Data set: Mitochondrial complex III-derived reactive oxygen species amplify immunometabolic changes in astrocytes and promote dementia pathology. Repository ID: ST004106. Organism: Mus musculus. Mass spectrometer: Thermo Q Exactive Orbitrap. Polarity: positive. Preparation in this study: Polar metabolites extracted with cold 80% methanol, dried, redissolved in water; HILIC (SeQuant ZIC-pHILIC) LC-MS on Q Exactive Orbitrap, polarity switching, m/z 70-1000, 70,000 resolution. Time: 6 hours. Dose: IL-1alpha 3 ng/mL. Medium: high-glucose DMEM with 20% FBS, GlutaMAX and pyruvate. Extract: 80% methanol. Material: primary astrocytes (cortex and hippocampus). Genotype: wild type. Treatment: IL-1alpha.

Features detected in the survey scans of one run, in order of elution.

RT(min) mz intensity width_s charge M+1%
2.31 340.320 7.0e4 25 - -
2.31 384.310 6.9e4 20 - -
2.31 327.201 6.0e4 9 - -
2.31 464.336 5.6e4 21 - -
2.31 496.377 5.4e4 17 - -
2.31 516.305 4.2e4 19 - -
2.31 909.544 4.2e4 37 - -
2.33 269.211 5.7e4 16 - -
2.33 491.360 5.3e4 16 - -
2.33 237.874 4.4e4 20 - -
2.33 156.138 3.7e4 25 - -
2.35 702.538 5.9e4 37 - -
2.35 481.311 5.5e4 25 - -
2.35 233.149 4.4e4 11 - -
2.35 262.237 4.2e4 7 - -
2.35 358.295 4.2e4 19 - -
2.37 468.308 3.3e5 24 - -
2.37 438.297 2.4e5 24 1 30
2.37 504.306 3.8e4 17 - -
2.37 136.021 3.4e4 7 - -
2.39 304.299 2.6e5 27 1 24
2.39 282.279 1.8e5 26 1 21
2.39 343.295 3.8e4 19 - -
2.39 440.336 3.7e4 16 - -
2.39 424.282 3.3e4 15 - -
2.42 283.175 1.8e5 10 - -
2.42 454.292 1.4e5 24 1 24
2.42 298.274 1.4e5 22 - -
2.42 416.336 1.4e5 23 - -
2.42 438.320 8.4e4 20 - -
2.42 328.175 5.6e4 17 - -
2.42 156.077 5.1e4 57 - -
2.42 280.263 3.9e4 13 - -
2.44 246.242 1.3e5 19 - -
2.44 368.279 1.0e5 17 - -
2.44 469.311 9.1e4 20 - -
2.44 189.123 5.6e4 11 - -
2.44 83.063 4.7e4 13 - -
2.44 279.091 3.9e4 14 - -
2.44 209.138 3.8e4 6 - -
2.44 122.071 3.7e4 60 - -
2.44 452.277 3.1e4 15 - -
2.46 414.321 1.5e5 21 1 32
2.46 179.128 4.9e4 11 - -
2.48 344.279 1.8e5 19 1 26
2.48 241.227 3.1e4 56 - -
2.48 186.112 3.0e4 8 - -
2.50 272.131 1.5e5 13 1 19
2.50 412.305 4.0e4 20 - -
2.50 695.357 3.1e4 23 - -
2.52 175.119 1.3e5 73 - -
2.52 318.279 5.8e4 28 - -
2.52 309.326 4.8e4 28 - -
2.52 192.159 4.7e4 11 - -
2.52 261.130 3.6e4 8 - -
2.52 250.051 3.5e4 38 - -
2.52 417.340 3.1e4 16 - -
2.54 100.076 3.9e5 15 - -
2.54 159.076 1.2e5 67 - -
2.54 184.181 4.9e4 165 - -
2.54 254.247 3.5e4 19 - -
2.54 454.328 3.2e4 10 - -
2.54 271.166 3.2e4 157 - -
2.56 302.305 8.0e4 29 - -
2.56 272.258 7.5e4 40 - -
2.56 342.263 7.2e4 19 - -
2.56 272.221 4.1e4 13 - -
2.56 117.102 3.8e4 139 - -
2.56 286.273 3.3e4 24 - -
2.58 84.064 2.9e5 88 - -
2.58 331.204 1.9e5 15 1 24
2.58 100.112 9.0e4 25 - -
2.58 348.325 6.2e4 31 - -
2.58 550.628 3.3e4 24 - -
2.63 388.305 1.3e5 20 1 21
2.63 174.149 5.9e4 17 - -
2.63 522.286 4.6e4 19 - -
2.63 144.048 4.5e4 9 - -
2.63 117.066 4.2e4 191 - -
2.63 265.111 4.2e4 13 - -
2.63 601.334 3.1e4 28 - -
2.63 241.154 2.9e4 11 - -
2.65 212.149 1.9e5 10 - -
2.65 316.248 7.2e4 17 - -
2.65 83.063 4.1e4 37 - -
2.67 517.330 2.4e5 20 1 26
2.67 464.283 1.1e5 19 1 32
2.67 217.104 9.8e4 10 - -
2.67 281.295 9.7e4 29 1 27
2.67 500.303 9.3e4 17 1 24
2.67 524.298 7.4e4 28 1 27
2.67 526.313 5.8e4 26 - -
2.67 482.294 5.3e4 20 - -
2.67 133.086 3.4e4 11 - -
2.69 386.289 1.9e5 19 1 24
2.71 104.107 9.3e4 36 - -
2.71 138.091 4.8e4 28 - -
2.71 314.232 4.6e4 15 - -
2.71 218.211 4.2e4 18 - -
2.73 172.097 7.7e4 12 - -
2.73 239.079 7.2e4 9 - -
2.75 384.274 7.1e4 19 - -
2.75 198.052 6.2e4 8 - -
2.75 222.052 5.1e4 8 - -
2.75 214.253 4.1e4 28 - -
2.75 181.025 3.7e4 6 - -
2.78 123.091 3.1e4 73 - -
2.78 317.189 3.1e4 9 - -
2.80 190.144 1.1e5 10 - -
2.80 353.047 7.4e4 12 - -
2.80 199.119 7.3e4 196 - -
2.82 321.298 4.8e4 22 - -
2.84 134.081 4.3e4 6 - -
2.88 130.086 3.5e5 14 - -
2.88 360.274 1.8e5 12 1 19
2.88 171.076 3.3e4 47 - -
2.88 245.186 3.1e4 5 - -
2.91 168.123 3.4e5 5 - -
2.91 320.294 2.4e5 22 - -
2.91 288.216 2.3e5 7 - -
2.91 173.078 1.7e5 5 - -
2.91 358.258 1.5e5 8 1 21
2.91 198.185 9.0e4 5 - -
2.91 180.174 6.7e4 6 - -
2.91 282.146 6.2e4 5 - -
2.91 169.133 5.7e4 9 - -
2.91 133.086 4.1e4 5 - -
2.91 300.216 3.9e4 9 - -
2.91 260.185 3.5e4 5 - -
2.91 272.150 3.2e4 33 - -
2.91 232.154 3.0e4 10 - -
2.93 286.201 1.2e5 8 - -
2.93 432.310 1.2e5 10 1 26
2.93 231.124 6.7e4 61 - -
2.93 190.089 5.0e4 5 - -
2.93 127.086 4.5e4 261 - -
2.93 143.081 4.4e4 185 - -
2.93 131.081 3.7e4 73 - -
2.93 161.092 3.2e4 7 - -
2.93 161.117 3.1e4 53 - -
2.95 248.169 1.7e5 12 - -
2.95 450.321 1.6e5 10 1 28
2.95 129.102 1.4e5 35 - -
2.95 239.139 1.3e5 76 1 15
2.95 467.347 6.8e4 10 - -
2.95 414.299 5.9e4 12 - -
2.95 472.303 4.4e4 10 - -
2.95 241.203 4.3e4 57 - -
2.95 197.077 3.7e4 7 - -
2.95 261.121 3.3e4 40 - -
2.95 238.103 3.0e4 9 - -
2.97 332.242 2.2e5 9 1 17
2.97 230.175 9.9e4 10 - -
2.97 212.164 9.0e4 8 - -
2.97 330.227 4.7e4 13 - -
2.97 252.157 4.1e4 8 - -
2.97 288.228 3.3e4 9 - -
2.99 74.060 2.5e5 23 - -
2.99 274.201 9.1e4 12 - -
2.99 164.930 3.1e4 103 - -
3.01 533.325 3.2e4 17 - -
3.04 118.090 3.1e4 37 - -
3.14 185.023 6.2e4 22 - -
3.16 204.036 5.8e4 18 - -
3.16 225.999 3.0e4 22 - -
3.18 203.183 4.2e4 69 - -
3.18 245.971 3.4e4 10 - -
3.18 226.939 3.4e4 13 - -
3.21 81.025 1.3e5 9 - -
3.21 243.064 1.2e5 23 - -
3.21 184.060 5.8e4 22 - -
3.21 393.297 3.9e4 60 - -
3.21 226.049 3.1e4 18 - -
3.21 133.063 3.0e4 122 - -
3.23 239.025 4.1e4 14 - -
3.23 123.050 4.0e4 5 - -
3.23 124.052 3.8e4 9 - -
3.23 112.539 2.9e4 11 - -
3.25 123.049 5.4e4 18 - -
3.25 159.031 4.1e4 17 - -
3.25 121.047 3.3e4 9 - -
3.29 140.082 6.7e4 196 - -
3.29 202.108 4.4e4 91 - -
3.29 119.060 3.2e4 31 - -
3.31 79.029 1.9e5 8 - -
3.31 123.051 6.6e4 17 - -
3.31 79.040 4.4e4 14 - -
3.31 99.074 3.1e4 185 - -
3.33 96.048 1.4e5 20 - -
3.33 94.032 1.1e5 50 - -
3.33 124.052 8.5e4 6 - -
3.33 107.967 5.0e4 160 - -
3.33 79.014 4.3e4 9 - -
3.33 204.123 3.7e4 40 - -
3.35 79.024 1.8e5 10 - -
3.35 118.089 6.5e4 6 - -
3.38 79.024 3.7e5 14 - -
3.38 230.247 9.3e4 44 - -
3.38 82.945 2.9e4 71 - -
3.40 79.029 1.8e5 6 - -
3.40 79.026 5.2e4 10 - -
3.40 167.081 3.3e4 117 - -
3.42 124.052 9.1e4 10 - -
3.42 142.948 4.2e4 116 - -
3.44 164.082 8.0e4 23 - -
3.46 79.029 1.8e5 7 - -
3.46 125.059 3.3e4 21 - -
3.46 161.092 3.2e4 25 - -
3.53 336.289 4.9e4 48 1 31
3.64 146.980 3.2e5 9 - -
3.66 150.058 3.6e4 17 - -
3.68 167.092 2.1e5 23 - -
3.68 84.057 3.6e4 25 - -
3.70 261.188 5.4e4 46 - -
3.77 260.185 3.4e5 46 - -
3.88 80.948 7.3e4 143 - -
3.90 126.066 7.5e4 40 - -
3.90 188.091 5.1e4 21 - -
3.93 245.099 3.9e5 44 1 9
3.93 223.117 2.2e5 42 1 10
3.95 193.108 3.9e4 23 - -
3.97 240.144 1.2e5 46 - -
3.97 258.170 4.5e4 38 - -
3.99 84.057 3.6e4 20 - -
3.99 250.093 2.9e4 28 - -
4.06 79.029 2.4e5 322 - -
4.08 96.064 3.8e4 250 - -
4.10 202.216 4.9e4 34 - -
4.12 134.060 3.5e5 9 1 9
4.15 153.078 1.2e5 18 - -
4.15 124.076 8.3e4 24 - -
4.15 170.087 7.9e4 20 - -
4.15 302.196 5.9e4 66 - -
4.17 274.054 3.1e4 17 - -
4.19 196.077 5.0e4 16 - -
4.21 214.087 8.4e4 18 - -
4.23 120.055 7.2e4 415 - -
4.23 171.078 5.0e4 13 - -
4.28 154.086 5.0e4 28 - -
4.32 304.211 1.2e5 38 - -
4.36 188.128 3.2e4 38 - -
4.41 148.097 2.5e5 22 1 7
4.41 440.053 4.0e4 21 - -
4.43 272.185 1.4e5 29 - -
4.43 459.085 7.1e4 22 1 35
4.43 174.149 3.3e4 22 - -
4.43 478.079 3.0e4 22 - -
4.45 399.027 1.6e5 24 1 26
4.45 197.103 3.7e4 115 - -
4.45 86.024 3.6e4 175 - -
4.45 500.062 3.4e4 22 - -
4.47 283.122 1.5e5 24 - -
4.49 168.065 5.5e4 25 - -
4.49 84.057 3.6e4 8 - -
4.52 415.000 3.6e4 22 - -
4.58 459.035 2.9e4 24 - -
4.63 374.170 5.7e4 77 - -
4.74 248.169 9.4e4 171 - -
4.74 118.122 4.8e4 20 - -
4.76 112.087 4.0e4 113 - -
4.76 206.117 3.4e4 21 - -
4.76 118.082 3.2e4 140 - -
4.76 148.993 3.0e4 23 - -
4.78 137.082 4.4e4 188 - -
4.87 128.953 2.1e5 219 - -
4.87 244.154 1.5e5 19 - -
4.87 266.138 5.2e4 20 - -
4.87 496.339 5.0e4 15 - -
4.87 524.371 3.4e4 9 - -
4.91 175.030 6.2e4 17 - -
4.91 240.101 6.0e4 16 - -
4.96 151.061 5.8e4 36 - -
4.96 144.927 4.9e4 188 - -
4.96 176.105 4.7e4 108 - -
4.96 118.082 3.0e4 58 - -
4.98 100.039 5.0e4 192 - -
4.98 84.057 3.4e4 29 - -
4.98 290.196 3.1e4 25 - -
4.98 283.103 2.9e4 20 - -
5.03 150.112 1.2e5 13 - -
5.03 111.092 5.9e4 109 - -
5.05 164.017 5.7e4 139 - -
5.05 204.993 5.4e4 166 - -
5.05 222.959 3.7e4 91 - -
5.05 222.007 3.5e4 104 - -
5.09 182.033 1.0e5 188 - -
5.09 184.030 4.5e4 211 - -
5.14 160.133 2.7e5 19 1 10
5.16 209.052 8.2e4 97 - -
5.16 176.037 5.6e4 13 - -
5.16 496.339 3.1e4 8 - -
5.20 273.059 6.5e4 17 - -
5.22 251.077 1.7e5 19 1 13
5.25 286.996 5.4e4 108 - -
5.25 84.057 4.1e4 12 - -
5.25 118.082 3.0e4 32 - -
5.27 153.090 6.8e4 204 - -
5.29 325.064 3.7e4 9 - -
5.29 224.029 3.0e4 13 - -
5.31 189.073 2.9e4 12 - -
5.36 134.117 3.5e5 16 1 8
5.38 178.108 3.3e4 90 - -
5.42 190.050 4.3e4 20 - -
5.45 183.076 1.4e5 15 - -
5.45 222.084 1.1e5 13 - -
5.45 137.059 3.9e4 17 - -
5.47 200.103 2.4e5 16 1 9
5.47 84.057 3.8e4 16 - -
5.47 118.082 3.5e4 36 - -
5.51 246.127 8.0e4 35 - -
5.53 276.180 2.5e5 16 1 14
5.53 165.045 5.7e4 46 - -
5.53 223.009 4.4e4 110 - -
5.53 352.968 3.2e4 78 - -
5.56 115.086 8.3e4 21 - -
5.60 236.095 7.1e4 14 - -
5.62 114.060 3.5e4 7 - -
5.66 114.062 9.5e4 7 - -
5.66 170.117 5.0e4 17 - -
5.66 188.128 3.6e4 16 - -
5.69 148.042 5.7e4 14 - -
5.69 176.037 4.5e4 14 - -
5.69 329.989 3.8e4 99 - -
5.71 228.122 3.6e4 10 - -
5.71 116.082 3.2e4 13 - -
5.73 115.063 2.4e5 16 - -
5.73 152.022 1.4e5 14 - -
5.73 177.074 1.3e5 14 - -
5.73 237.083 7.5e4 14 - -
5.73 278.059 6.3e4 13 - -
5.73 255.093 5.0e4 12 - -
5.73 249.106 4.4e4 12 - -
5.75 231.145 5.0e4 14 - -
5.79 104.992 1.4e5 387 - -
5.79 192.102 3.7e4 25 - -
5.79 330.165 3.0e4 14 - -
5.82 166.072 3.8e4 16 - -
5.84 197.128 8.1e4 13 - -
5.84 118.082 3.5e4 38 - -
5.86 344.980 3.2e4 56 - -
5.88 264.017 9.0e4 86 - -
5.88 247.053 4.8e4 88 - -
5.88 243.983 4.8e4 65 - -
5.88 203.006 4.2e4 90 - -
5.90 225.020 1.2e5 87 - -
5.90 210.079 9.4e4 13 - -
5.90 218.147 3.8e4 14 - -
5.92 329.006 1.5e5 94 1 17
5.92 249.001 7.8e4 82 - -
5.92 141.051 3.2e4 153 - -
5.95 288.030 7.4e4 94 - -
5.95 165.043 5.7e4 54 - -
5.95 268.132 5.3e4 14 - -
5.95 138.066 3.1e4 244 - -
5.97 308.007 6.7e4 90 - -
5.97 432.008 5.4e4 41 1 38
5.97 206.087 3.7e4 25 - -
5.97 219.136 3.0e4 13 - -
5.99 102.128 2.0e5 250 1 10
5.99 165.044 7.9e4 43 - -
5.99 269.010 5.7e4 80 - -
5.99 307.029 4.8e4 45 - -
5.99 240.120 4.0e4 13 - -
5.99 84.057 3.8e4 26 - -
5.99 281.031 3.3e4 43 - -
6.01 330.973 7.8e4 85 - -
6.01 118.082 3.8e4 29 - -
6.03 216.170 3.7e5 14 1 10
6.03 181.031 1.0e5 53 - -
6.03 350.018 7.1e4 62 - -
6.03 248.004 6.5e4 93 - -
6.03 183.028 3.7e4 75 - -
6.03 215.139 2.9e4 16 - -
6.05 207.028 7.5e4 91 - -
6.05 313.000 7.2e4 85 - -
6.05 412.976 4.9e4 83 - -
6.05 227.018 4.2e4 45 - -
6.05 372.000 4.1e4 68 - -
6.05 308.025 4.1e4 78 - -
6.08 139.050 1.0e5 19 - -
6.08 225.038 8.0e4 57 - -
6.08 262.977 7.3e4 94 - -
6.08 165.045 7.2e4 6 - -
6.08 267.031 5.4e4 58 - -
6.08 118.082 3.2e4 18 - -
6.08 592.317 3.2e4 12 - -
6.10 241.154 2.0e5 16 1 17
6.10 224.042 6.0e4 51 - -
6.12 197.001 5.4e4 23 - -
6.12 121.039 3.3e4 14 - -
6.14 175.045 2.2e5 14 1 12
6.14 117.113 8.5e4 27 - -
6.14 197.027 5.9e4 16 - -
6.14 219.071 4.4e4 14 - -
6.16 229.154 3.2e5 14 1 12
6.16 216.071 1.6e5 14 1 12
6.16 167.091 1.5e5 16 - -
6.16 306.028 1.3e5 78 - -
6.16 199.041 1.1e5 73 - -
6.16 271.063 8.2e4 17 - -
